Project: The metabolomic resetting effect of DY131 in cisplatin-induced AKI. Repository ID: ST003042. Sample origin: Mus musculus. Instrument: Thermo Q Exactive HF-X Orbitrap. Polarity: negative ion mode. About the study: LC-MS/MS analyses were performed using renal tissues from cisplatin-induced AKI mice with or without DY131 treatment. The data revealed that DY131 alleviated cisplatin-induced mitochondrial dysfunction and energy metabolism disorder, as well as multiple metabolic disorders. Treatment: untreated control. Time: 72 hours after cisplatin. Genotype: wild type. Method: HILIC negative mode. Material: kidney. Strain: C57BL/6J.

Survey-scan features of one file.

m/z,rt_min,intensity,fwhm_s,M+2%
139.050,6.34,1.7e4,5,-
306.170,6.34,1.1e4,8,-
227.067,6.35,8.0e4,5,-
159.029,6.35,5.9e4,6,-
187.097,6.37,3.4e4,19,-
71.013,6.38,5.0e4,5,-
162.055,6.38,1.9e4,14,-
169.061,6.38,1.6e4,8,-
265.083,6.40,1.3e5,4,-
290.019,6.40,9.6e4,4,-
193.035,6.40,5.0e4,8,-
216.098,6.40,4.3e4,12,-
105.018,6.40,4.2e4,22,-
294.029,6.40,2.9e4,8,-
293.175,6.40,2.0e4,13,-
398.123,6.40,1.7e4,11,-
320.038,6.40,1.5e4,11,-
232.924,6.40,1.3e4,9,-
425.123,6.40,1.2e4,6,-
232.013,6.41,5.7e4,5,-
154.036,6.41,3.5e4,12,-
82.953,6.41,3.5e4,13,-
166.983,6.41,3.5e4,17,-
225.168,6.41,3.4e4,13,-
315.081,6.41,3.3e4,13,-
132.867,6.41,3.0e4,7,-
191.019,6.41,2.5e4,23,-
140.034,6.41,2.2e4,9,-
190.036,6.41,2.0e4,10,-
172.000,6.41,2.0e4,4,-
93.008,6.41,1.7e4,17,-
310.174,6.41,1.2e4,11,-
125.899,6.43,7.2e4,44,-
239.077,6.43,6.6e4,5,-
129.018,6.43,6.5e4,4,-
213.051,6.43,5.0e4,4,-
86.024,6.43,3.9e4,26,-
212.092,6.43,1.9e4,10,-
246.059,6.43,1.5e4,18,-
148.969,6.43,1.4e4,8,-
186.113,6.43,1.0e4,8,-
341.108,6.45,1.3e5,4,-
404.104,6.45,6.3e4,4,-
235.953,6.45,4.2e4,12,-
158.045,6.45,4.0e4,18,-
209.045,6.45,2.9e4,13,-
313.104,6.45,2.2e4,9,-
301.104,6.45,2.0e4,7,-
248.973,6.45,1.3e4,11,-
159.065,6.46,3.2e4,18,-
224.022,6.48,5.8e4,4,-
225.064,6.48,5.7e4,4,-
299.101,6.48,3.5e4,4,-
360.035,6.48,2.7e4,8,-
202.035,6.48,2.1e4,5,-
182.031,6.48,1.8e4,13,-
295.227,6.48,1.6e4,16,-
288.061,6.48,1.5e4,9,-
445.131,6.49,2.1e4,5,-
115.039,6.51,1.3e5,62,-
164.038,6.51,1.1e5,8,-
137.023,6.51,3.6e4,31,-
250.145,6.51,2.0e4,26,-
169.992,6.51,1.8e4,5,-
152.034,6.53,5.4e4,20,-
297.004,6.53,2.8e4,10,-
244.130,6.53,2.2e4,5,-
254.015,6.53,2.0e4,14,-
234.975,6.53,1.4e4,7,-
236.105,6.53,1.3e4,7,-
102.055,6.54,1.5e5,4,-
208.934,6.54,1.6e4,9,-
308.098,6.56,5.7e4,5,-
189.087,6.57,1.4e5,5,-
199.169,6.57,1.5e4,7,-
227.064,6.59,1.2e5,7,-
167.043,6.59,1.1e5,6,-
109.039,6.59,6.4e4,16,-
125.034,6.59,4.5e4,11,-
291.131,6.59,3.8e4,4,-
249.046,6.59,2.7e4,5,-
237.091,6.59,1.6e4,22,-
172.018,6.60,4.0e4,4,-
91.029,6.60,2.1e4,29,-
215.103,6.60,1.5e4,12,-
218.006,6.62,2.7e4,8,-
211.083,6.62,2.6e4,5,-
129.018,6.64,1.1e5,5,-
210.007,6.64,6.0e4,4,-
174.991,6.64,5.4e4,34,-
272.086,6.64,4.7e4,6,-
302.135,6.64,4.3e4,7,-
186.037,6.64,2.7e4,5,-
311.038,6.64,1.9e4,4,-
325.184,6.64,1.3e4,23,-
203.102,6.65,8.3e4,6,-
245.113,6.65,7.6e4,6,-
355.067,6.65,5.5e4,5,-
299.097,6.65,4.7e4,5,-
162.055,6.65,2.5e4,8,-
241.217,6.65,1.7e4,26,-
190.036,6.65,1.6e4,6,-
184.061,6.65,9.9e3,6,-
339.096,6.67,1.3e5,8,-
114.018,6.67,1.1e5,18,-
216.023,6.67,6.9e4,5,-
213.049,6.67,1.8e4,5,-
445.130,6.67,1.2e4,5,-
113.034,6.68,1.3e5,7,-
316.150,6.68,4.5e4,6,-
140.034,6.68,2.6e4,5,-
227.201,6.68,1.6e4,4,-
207.014,6.70,1.1e5,6,-
196.053,6.70,4.3e4,11,-
278.000,6.70,2.2e4,4,-
287.125,6.71,9.6e4,4,-
122.975,6.71,3.6e4,24,-
188.103,6.73,1.7e5,5,-
369.098,6.73,1.5e5,6,-
179.037,6.73,6.5e4,19,-
158.081,6.73,4.4e4,7,-
206.154,6.74,4.1e4,34,-
114.935,6.76,2.2e5,21,-
383.114,6.76,1.8e5,5,-
168.980,6.76,1.5e5,4,-
123.901,6.76,1.5e5,84,-
143.070,6.76,6.0e4,27,-
256.095,6.77,2.3e5,4,-
210.053,6.77,2.0e5,4,-
197.021,6.77,2.0e5,4,-
228.064,6.77,1.6e5,4,-
281.248,6.77,1.6e5,172,-
398.119,6.77,9.8e4,5,-
299.101,6.77,9.1e4,4,-
129.055,6.77,7.1e4,8,-
178.050,6.77,6.7e4,85,-
126.030,6.77,6.5e4,37,-
388.149,6.77,4.8e4,4,-
292.071,6.77,4.3e4,4,-
374.122,6.79,2.2e5,4,-
73.028,6.79,1.8e5,6,-
176.034,6.79,5.8e4,98,-
325.088,6.79,3.7e4,4,-
157.122,6.80,8.0e4,19,-
120.037,6.82,1.1e5,268,-
297.243,6.82,3.4e4,14,-
177.039,6.83,1.1e5,8,-
312.167,6.83,1.1e5,4,-
158.909,6.83,2.9e4,42,-
159.029,6.85,1.9e5,5,-
85.028,6.85,1.2e5,14,-
144.065,6.85,8.7e4,8,-
178.396,6.85,8.7e4,5,-
230.066,6.85,7.9e4,15,-
309.170,6.85,6.3e4,30,-
327.181,6.85,4.5e4,37,-
166.983,6.87,4.6e4,17,-
221.066,6.87,4.5e4,26,-
78.958,6.88,2.2e5,6,-
142.050,6.88,8.9e4,16,-
267.011,6.90,1.7e5,5,-
140.011,6.90,1.6e5,4,-
296.051,6.90,1.2e5,5,-
171.102,6.91,1.4e5,28,-
94.029,6.91,7.7e4,200,-
251.003,6.91,4.3e4,4,-
288.120,6.93,1.0e5,6,-
199.000,6.93,7.2e4,6,-
324.094,6.94,2.0e5,5,-
227.114,6.96,6.9e4,6,-
332.109,6.96,3.0e4,6,-
79.956,6.96,2.9e4,13,-
233.154,6.96,2.6e4,13,-
145.560,6.97,1.4e5,4,-
331.045,6.97,9.6e4,4,-
228.048,6.97,8.0e4,5,-
359.044,6.97,5.7e4,6,-
162.055,6.97,3.6e4,6,-
337.062,6.99,2.0e5,5,-
391.570,6.99,1.4e5,3,-
806.131,6.99,1.4e5,3,-
615.065,6.99,1.3e5,4,-
131.034,6.99,9.9e4,62,-
244.013,6.99,6.5e4,6,-
122.975,6.99,6.5e4,22,-
245.971,6.99,4.1e4,4,-
305.135,6.99,3.1e4,6,-
258.109,7.00,9.7e4,5,-
297.153,7.00,4.1e4,6,-
186.040,7.00,3.6e4,11,-
488.162,7.02,5.8e4,6,-
95.951,7.05,3.1e4,8,-
323.101,7.05,2.4e4,6,-
341.146,7.07,8.5e4,5,-
100.003,7.07,3.2e4,33,-
153.029,7.07,1.6e4,4,-
157.122,7.08,6.4e4,10,-
301.065,7.08,4.6e4,4,-
185.081,7.08,2.5e4,19,-
114.018,7.10,1.4e5,13,-
